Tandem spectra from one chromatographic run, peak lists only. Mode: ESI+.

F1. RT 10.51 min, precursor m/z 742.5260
very strong: [87.0467 / 203.1347]
strong: [88.0484 / 117.0945 / 175.1371 / 216.9295 / 226.9579 / 229.1460 / 233.1803 / 417.2591 / 728.8531 / 739.5288]
medium: [200.1299 / 261.1764 / 394.2568 / 475.3058 / 690.4739]

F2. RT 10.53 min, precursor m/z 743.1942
very strong: [87.0464]
strong: [117.0910 / 175.1362 / 200.1256 / 203.1324 / 226.9572 / 741.5020]
medium: [81.0324 / 115.0790 / 145.0893 / 157.1283 / 158.9680 / 216.9274 / 229.1485 / 233.1795 / 261.1793 / 359.2190 / 399.2473 / 417.2547 / 475.3015 / 679.4743 / 728.8413 / 739.3260]

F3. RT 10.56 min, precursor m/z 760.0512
very strong: [757.0135]
strong: [157.1266 / 216.9282 / 226.9564 / 756.5101 / 757.5060]
medium: [87.0464 / 90.9792 / 99.0821 / 115.0792 / 158.9682 / 175.1407 / 206.1418 / 215.1677 / 218.9227 / 235.1702 / 273.2022 / 352.9052 / 420.8944 / 469.3234 / 727.4923 / 739.5338 / 758.0176]

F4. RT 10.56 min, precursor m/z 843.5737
very strong: [843.5756]
medium: [87.0452 / 203.1319]
weak: [81.0326 / 88.0492 / 145.0895 / 200.1247 / 216.9311 / 226.9583 / 229.1498 / 261.1780 / 319.2145 / 417.2571 / 649.4302 / 821.0767 / 841.0984 / 841.6028]

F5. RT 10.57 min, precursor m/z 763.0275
very strong: [763.0312]
medium: [99.0829 / 157.1266 / 158.9705 / 216.9290 / 226.9566]
weak: [81.0320 / 87.0462 / 177.1195 / 200.1237 / 206.1441 / 215.1705 / 216.1744 / 218.9227 / 273.2114 / 353.2417 / 420.8943 / 429.2896 / 727.9885 / 728.5027 / 739.5266 / 744.1807 / 744.5074 / 745.1899 / 760.5397]

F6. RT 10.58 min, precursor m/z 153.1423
very strong: [153.1422]
medium: [96.0826 / 111.0955 / 125.1110]
weak: [98.0867]

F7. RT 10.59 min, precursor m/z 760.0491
very strong: [157.1262 / 756.5124 / 757.0143 / 757.5140]
strong: [216.9290 / 226.9577]
medium: [87.0467 / 90.9790 / 99.0858 / 115.0778 / 117.0926 / 158.9659 / 215.1693 / 218.9246 / 226.9342 / 233.1796 / 371.2520 / 429.2863 / 727.4999 / 739.5214 / 758.0112 / 760.0562]

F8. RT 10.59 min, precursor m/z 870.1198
very strong: [87.0454 / 203.1327]
strong: [226.9571]
medium: [115.0771 / 117.0962 / 145.0879 / 175.1377 / 200.1282 / 229.1497 / 233.1766 / 243.9451 / 258.1707 / 261.1784 / 287.1933 / 294.9446 / 319.2236 / 341.1985 / 417.2489 / 430.9235 / 591.3842 / 870.1188]

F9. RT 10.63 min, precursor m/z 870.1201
very strong: [87.0459]
strong: [203.1330 / 261.1773 / 870.1191]
medium: [115.0784 / 117.0935 / 145.0896 / 175.1369 / 200.1273 / 204.1364 / 226.9554 / 229.1488 / 233.1821 / 319.2198 / 341.2024 / 417.2569 / 475.2940 / 533.3403 / 765.5145 / 823.5579]
weak: [99.0809 / 362.9319 / 824.5445 / 850.1019 / 868.1488]

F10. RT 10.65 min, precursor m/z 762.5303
very strong: [762.5267]
medium: [99.0832 / 157.1261 / 215.1688 / 216.9259 / 226.9560 / 352.9061 / 739.5267 / 744.1870]
weak: [744.8588]

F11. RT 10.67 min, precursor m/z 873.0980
very strong: [873.0963]
strong: [87.0457]
medium: [200.1252 / 203.1337 / 870.6222]
weak: [88.0493 / 99.0806 / 115.0797 / 145.0880 / 157.1274 / 175.1379 / 204.1329 / 226.9570 / 229.1473 / 233.1723 / 258.1649 / 261.1760 / 319.2150 / 341.2009 / 359.2035 / 417.2558 / 475.2915 / 515.3295 / 533.3444 / 649.4207 / 708.4712 / 849.5884 / 870.1212 / 871.1194]

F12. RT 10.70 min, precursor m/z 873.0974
very strong: [873.1000]
strong: [87.0462]
medium: [200.1269 / 203.1320 / 226.9563 / 870.6254]
weak: [88.0480 / 145.0916 / 158.9689 / 229.1496 / 261.1801 / 319.2203 / 341.2015 / 362.9379 / 399.2459 / 417.2484 / 420.8329 / 475.3011 / 533.3418 / 631.4148 / 823.5460 / 844.0666 / 870.1042 / 871.1185 / 871.5862]

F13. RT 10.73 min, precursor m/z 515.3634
very strong: [515.3645]
medium: [90.9765 / 158.9682 / 175.0403 / 226.9568 / 513.3763]
weak: [107.9730]

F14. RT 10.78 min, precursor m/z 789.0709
very strong: [157.1264 / 785.5344 / 786.0294 / 786.5386]
strong: [206.1456 / 226.9553 / 787.0444]
medium: [99.0826 / 115.0778 / 158.1307 / 175.1364 / 177.1278 / 215.1685 / 216.9288 / 243.9477 / 273.2098 / 744.5248 / 764.5329 / 769.0421 / 786.9878]

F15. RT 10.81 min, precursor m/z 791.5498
very strong: [791.5500]
medium: [87.0463 / 157.1254 / 215.1688 / 216.9307 / 226.9566]
weak: [99.0820 / 158.1271 / 158.9662 / 206.1446 / 429.2926 / 789.5599]

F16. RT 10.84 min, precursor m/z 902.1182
very strong: [902.1192]
strong: [87.0463]
medium: [200.1262 / 203.1307 / 899.6411]
weak: [117.0923 / 145.0899 / 158.9650 / 226.9583 / 229.1466 / 233.1796 / 258.1699 / 261.1754 / 309.2858 / 319.2164 / 362.9402 / 399.2430 / 417.2574 / 430.9199 / 457.2901 / 475.2966 / 515.3300 / 591.3766 / 649.4158 / 707.4622 / 823.5520 / 852.8985 / 872.6004 / 873.0852 / 899.1432 / 900.1403]

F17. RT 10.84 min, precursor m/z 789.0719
very strong: [785.5340 / 786.0262 / 786.5299]
strong: [99.0813 / 157.1247 / 226.9566 / 787.0408]
medium: [90.9778 / 158.9707 / 206.1447 / 215.1669 / 243.9461 / 294.9447 / 430.9202 / 787.5465]

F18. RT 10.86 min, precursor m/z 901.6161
very strong: [901.6163]
strong: [87.0454]
medium: [200.1256 / 203.1317 / 226.9545 / 261.1752 / 899.1458]
weak: [88.0482 / 99.0807 / 115.0782 / 117.0921 / 145.0897 / 229.1477 / 255.1628 / 258.1693 / 319.2201 / 341.2071 / 362.9396 / 417.2540 / 430.9203 / 515.3342 / 533.3384 / 591.3775 / 649.4120 / 765.5013 / 898.9781 / 899.6371]

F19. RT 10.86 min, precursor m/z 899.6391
very strong: [87.0455]
strong: [145.0890 / 200.1256 / 203.1308 / 226.9560 / 261.1751 / 899.6375]
medium: [81.0325 / 88.0488 / 115.0779 / 117.0911 / 157.1250 / 216.9289 / 218.9288 / 229.1458 / 233.1820 / 258.1700 / 262.1801 / 294.9451 / 319.2208 / 341.1998 / 362.9343 / 399.2445 / 417.2595 / 430.9184 / 457.3013 / 475.2958 / 534.3395 / 591.3857 / 763.4951 / 883.6121]

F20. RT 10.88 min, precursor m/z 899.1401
very strong: [87.0454]
strong: [203.1309 / 261.1752]
medium: [88.0481 / 99.0828 / 115.0769 / 117.0931 / 145.0895 / 157.1254 / 158.9682 / 175.1373 / 200.1253 / 226.9554 / 229.1498 / 262.1774 / 287.6902 / 294.9446 / 309.2921 / 341.1986 / 352.9024 / 399.2499 / 417.2487 / 420.8981 / 422.9008 / 475.2926 / 591.3780 / 896.6415 / 899.1375]

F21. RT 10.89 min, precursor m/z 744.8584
very strong: [744.8536]
strong: [87.0455]
medium: [81.0322 / 115.0765 / 117.0942 / 145.0925 / 157.1267 / 175.1380 / 203.1324 / 206.1436 / 216.9307 / 226.9574 / 233.1782 / 255.1706 / 409.2744 / 438.2974 / 438.8031 / 447.3020 / 467.3222 / 496.3351 / 496.8430 / 505.3464 / 525.3564 / 554.3798 / 621.4351 / 679.4554 / 680.4741 / 724.8340 / 737.5234 / 741.5098 / 742.5023]
weak: [99.0832]

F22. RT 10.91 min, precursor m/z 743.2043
very strong: [87.0451 / 117.0940 / 175.1367 / 186.1285 / 226.9545 / 380.2491 / 447.3016 / 467.3211 / 496.3421 / 563.3866 / 737.5261]
strong: [99.0838 / 216.9238 / 233.1826 / 351.2339 / 371.2513 / 390.2565 / 438.3006 / 505.3452 / 525.3607 / 621.4315 / 679.4646 / 739.5283 / 741.4853]

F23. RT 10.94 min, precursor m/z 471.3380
very strong: [471.3369]
medium: [469.3513]
weak: [132.9900]

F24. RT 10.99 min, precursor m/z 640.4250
very strong: [640.4190]
strong: [226.9546 / 637.4343]
medium: [87.0454 / 90.9786 / 298.9915 / 371.1819 / 617.9213 / 637.7692 / 638.1093]

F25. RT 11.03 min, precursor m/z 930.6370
very strong: [930.6370]
strong: [87.0460]
medium: [200.1251 / 203.1315 / 226.9553 / 261.1716 / 309.2809 / 928.1561 / 928.6629]
weak: [145.0912 / 157.1242 / 216.9264 / 229.1471 / 258.1632 / 310.2904 / 311.2975 / 319.2173 / 362.9346 / 475.2994 / 533.3364 / 591.3742]

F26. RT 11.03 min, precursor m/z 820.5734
very strong: [820.5687]
medium: [87.0469 / 99.0824 / 157.1267 / 158.9664 / 203.1324 / 215.1685 / 216.9281 / 226.9546 / 817.2187]
weak: [200.1266 / 763.8550]

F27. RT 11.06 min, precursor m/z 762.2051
very strong: [87.0455 / 226.9557]
strong: [158.9667 / 203.1315 / 216.9263 / 218.9226 / 352.9043]
medium: [81.0347 / 99.0818 / 157.1243 / 200.1233 / 233.1814 / 261.1766 / 354.9032 / 362.9360 / 417.2495 / 420.8901 / 515.3314 / 748.5143 / 759.5206]

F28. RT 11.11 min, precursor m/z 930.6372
very strong: [930.6340]
strong: [87.0456]
medium: [200.1247 / 203.1283 / 226.9562 / 261.1724 / 309.2848 / 311.3037 / 341.2016 / 362.9352 / 928.1545 / 928.6599]
weak: [283.2711 / 356.0761 / 417.2563 / 708.4749 / 928.6049 / 929.1043]

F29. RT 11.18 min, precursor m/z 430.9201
very strong: [90.9783 / 158.9667 / 226.9557]
strong: [429.2911]
medium: [428.3110]

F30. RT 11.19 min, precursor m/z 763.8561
very strong: [763.8570]
strong: [87.0449 / 216.9271 / 226.9565]
medium: [81.0328 / 115.0771 / 145.0875 / 158.9670 / 200.1247 / 203.1318 / 229.1493 / 319.2200 / 352.9037 / 481.3136 / 533.3322 / 748.1982]
weak: [64.9792 / 99.0805 / 175.1348 / 227.9561 / 258.1723 / 261.1731 / 287.1851 / 389.2598 / 420.8953 / 467.3200 / 475.2985 / 591.3715 / 641.4657 / 727.9897 / 737.5030 / 748.5291]

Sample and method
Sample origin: Mus musculus
Mass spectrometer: maXis
Preparation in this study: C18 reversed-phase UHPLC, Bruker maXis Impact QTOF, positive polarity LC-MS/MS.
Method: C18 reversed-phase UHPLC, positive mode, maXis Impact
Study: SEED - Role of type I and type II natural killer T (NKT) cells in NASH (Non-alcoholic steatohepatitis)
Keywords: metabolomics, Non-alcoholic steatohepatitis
